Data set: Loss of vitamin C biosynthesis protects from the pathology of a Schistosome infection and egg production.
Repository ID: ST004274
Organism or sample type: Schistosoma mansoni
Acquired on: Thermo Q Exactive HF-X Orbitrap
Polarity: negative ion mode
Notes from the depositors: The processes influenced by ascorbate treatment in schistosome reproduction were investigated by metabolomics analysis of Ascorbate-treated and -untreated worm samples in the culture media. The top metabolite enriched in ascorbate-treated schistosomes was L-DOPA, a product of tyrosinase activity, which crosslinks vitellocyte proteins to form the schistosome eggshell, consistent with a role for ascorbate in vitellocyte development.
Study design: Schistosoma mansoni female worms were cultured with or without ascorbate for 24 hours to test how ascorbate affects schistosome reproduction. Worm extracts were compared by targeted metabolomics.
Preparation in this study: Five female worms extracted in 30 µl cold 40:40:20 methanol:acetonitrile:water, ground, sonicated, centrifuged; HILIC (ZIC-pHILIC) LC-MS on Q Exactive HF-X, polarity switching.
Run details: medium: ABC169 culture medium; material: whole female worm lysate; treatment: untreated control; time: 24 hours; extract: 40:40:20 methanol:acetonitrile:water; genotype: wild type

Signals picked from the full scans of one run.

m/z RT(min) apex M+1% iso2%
114.936 1.75 4.0e6 - -
87.045 1.83 6.4e6 - -
128.035 1.86 1.2e7 5 -
114.936 1.88 2.0e7 - -
94.981 1.88 1.8e7 - -
123.902 1.88 6.4e6 - -
108.996 1.88 5.6e6 - -
166.054 1.88 4.6e6 - -
244.028 1.96 7.0e6 - -
353.049 1.96 4.1e6 26 6
114.936 1.98 3.1e7 - -
94.981 1.98 1.8e7 - -
155.002 1.98 1.2e7 - -
141.017 1.98 9.3e6 - -
157.123 2.00 5.8e6 - -
123.902 2.02 8.4e6 - -
173.008 2.02 4.4e6 - -
135.045 2.03 6.8e7 - -
117.056 2.03 6.4e6 5 -
114.936 2.05 4.3e7 - -
157.123 2.07 7.7e6 - -
94.981 2.09 1.5e7 - -
141.017 2.09 1.1e7 4 -
135.945 2.09 7.9e6 4 32
115.076 2.11 3.8e6 - -
116.934 2.13 2.0e7 - -
101.061 2.15 8.1e6 - -
117.056 2.15 5.5e6 - -
339.200 2.17 4.5e6 - -
114.936 2.20 6.9e7 - -
116.934 2.26 3.7e7 - -
173.008 2.26 6.0e6 - -
101.061 2.28 8.6e6 - -
114.936 2.30 7.8e7 - -
94.981 2.32 1.4e7 - -
125.900 2.32 5.1e6 - -
87.045 2.34 7.6e6 - -
325.184 2.34 6.6e6 - -
173.949 2.36 7.0e6 - -
147.947 2.36 6.6e6 - -
114.936 2.37 1.1e8 2 46
123.902 2.37 1.3e7 - -
206.960 2.37 5.1e6 - -
175.948 2.37 3.5e6 - -
147.946 2.39 7.3e6 - -
149.945 2.39 3.5e6 - -
94.981 2.41 9.2e6 - -
135.045 2.43 4.6e7 - -
173.949 2.45 6.8e6 6 -
114.936 2.47 9.9e7 - -
165.019 2.51 8.3e6 - -
311.169 2.53 6.4e6 - -
127.040 2.54 8.3e6 - -
165.019 2.60 8.2e6 - -
114.936 2.62 9.7e7 - -
87.045 2.62 8.6e6 4 -
173.949 2.62 6.8e6 - -
121.031 2.62 5.1e6 - -
244.028 2.66 9.9e6 - -
115.076 2.66 4.9e6 - -
135.971 2.70 2.7e7 8 16
129.092 2.70 1.5e7 6 -
127.040 2.71 6.8e6 - -
213.964 2.71 3.3e6 - -
135.971 2.73 1.2e8 2 4
192.049 2.73 5.3e7 7 4
115.076 2.73 4.8e7 5 -
116.934 2.73 3.8e7 2 -
333.092 2.73 2.9e7 21 -
171.102 2.73 1.5e7 10 -
129.056 2.73 1.1e7 - -
207.012 2.73 1.0e7 - -
289.102 2.73 8.9e6 - -
101.061 2.73 8.6e6 - -
185.028 2.73 7.4e6 - -
180.034 2.73 6.2e6 - -
582.377 2.73 6.2e6 38 -
173.118 2.73 5.6e6 - -
283.119 2.73 4.2e6 - -
187.098 2.73 3.9e6 - -
172.015 2.75 3.4e8 4 4
139.007 2.75 1.2e7 - -
694.377 2.75 9.8e6 31 -
185.082 2.75 8.1e6 - -
666.344 2.75 7.7e6 36 -
184.991 2.75 5.8e6 - -
137.024 2.75 5.1e6 - -
145.087 2.75 4.1e6 - -
170.004 2.75 4.1e6 - -
199.007 2.75 3.6e6 - -
181.992 2.75 3.3e6 - -
155.989 2.75 3.2e6 - -
171.012 2.77 4.4e9 0 5
79.957 2.77 4.6e7 - -
248.080 2.77 3.6e7 21 -
885.550 2.77 1.6e7 52 12
107.050 2.77 7.3e6 - -
464.314 2.77 6.1e6 - -
255.088 2.77 6.0e6 - -
554.346 2.77 5.4e6 26 -
462.299 2.77 4.9e6 - -
857.518 2.77 3.5e6 - -
262.096 2.77 3.5e6 - -
135.045 2.79 2.3e8 - -
436.283 2.79 1.7e7 23 -
480.309 2.79 1.4e7 28 -
838.561 2.79 6.5e6 47 -
810.529 2.79 4.0e6 48 -
141.017 2.81 6.9e6 - -
121.030 2.85 9.2e6 - -
135.945 2.87 6.8e6 - -
121.030 2.88 1.0e7 - -
101.061 2.88 8.1e6 - -
233.104 2.90 5.8e6 - -
94.981 2.92 2.2e7 - -
135.045 2.98 1.7e8 - -
141.017 3.00 8.0e6 - -
128.035 3.00 5.6e6 - -
94.981 3.02 2.1e7 - -
248.080 3.02 1.2e7 - -
117.056 3.02 6.9e6 - -
166.054 3.04 3.4e6 - -
117.056 3.13 5.9e6 - -
119.035 3.15 5.3e6 - -
135.045 3.17 2.3e8 9 -
101.061 3.17 7.6e6 - -
121.029 3.22 2.1e7 - -
248.080 3.24 8.3e6 4 -
111.020 3.24 7.1e6 4 -
117.056 3.26 7.0e6 - -
375.031 3.26 4.6e6 - -
119.035 3.28 5.3e6 - -
353.049 3.30 1.2e8 20 4
135.945 3.30 5.8e6 - -
101.061 3.30 5.5e6 - -
99.009 3.30 5.4e6 - -
599.320 3.32 4.2e7 30 6
129.056 3.32 7.8e6 - -
124.991 3.32 3.8e6 - -
87.045 3.34 9.4e6 - -
121.030 3.38 2.1e7 1 -
171.012 3.41 1.8e7 - -
135.971 3.41 6.5e6 - -
121.030 3.53 1.8e7 - -
87.045 3.59 8.6e6 - -
101.061 3.60 3.4e6 - -
168.989 3.60 3.2e6 - -
121.030 3.64 2.2e7 7 -
384.971 3.66 3.9e6 - -
121.029 3.70 2.3e7 6 -
135.045 3.70 3.7e6 - -
87.045 3.76 8.2e6 - -
85.029 3.78 4.3e6 - -
87.045 3.81 8.3e6 - -
119.035 3.81 7.6e6 - -
85.029 3.85 5.2e6 - -
117.056 3.85 3.6e6 - -
87.045 3.87 7.1e6 - -
101.061 3.93 3.2e6 - -
119.035 3.95 9.0e6 - -
85.029 3.97 5.1e6 - -
128.035 4.01 6.4e6 - -
168.989 4.02 3.3e6 - -
128.942 4.04 8.1e6 1 1
129.056 4.04 7.3e6 - -
131.035 4.04 4.5e6 5 -
128.942 4.06 7.6e6 1 34
99.009 4.06 7.5e6 3 -
85.029 4.08 4.7e6 3 -
128.035 4.10 6.7e6 - -
129.056 4.10 4.1e6 - -
128.942 4.12 8.9e6 - -
117.056 4.12 5.9e6 - -
117.056 4.16 5.5e6 - -
119.035 4.25 8.6e6 - -
119.035 4.37 1.0e7 - -
87.009 4.41 3.4e6 - -
141.017 4.43 1.2e7 - -
87.009 4.44 7.0e6 - -
141.017 4.48 1.3e7 - -
87.009 4.52 1.7e7 - -
87.009 4.54 2.4e7 - -
87.009 4.56 3.0e7 - -
119.035 4.58 9.4e6 - -
130.087 4.60 4.6e6 - -
87.009 4.62 4.6e7 - -
119.035 4.62 1.2e7 - -
87.009 4.64 5.2e7 3 1
128.035 4.64 6.7e6 - -
164.072 4.65 3.4e6 - -
87.009 4.71 5.1e7 3 -
87.009 4.75 5.7e7 2 -
141.017 4.77 1.9e7 3 1
119.035 4.83 1.1e7 - -
135.971 4.83 3.6e6 - -
141.017 4.84 1.6e7 - -
119.035 4.88 1.2e7 - -
156.991 4.90 4.4e6 4 -
130.087 4.92 1.3e7 - -
164.072 5.02 4.8e7 10 -
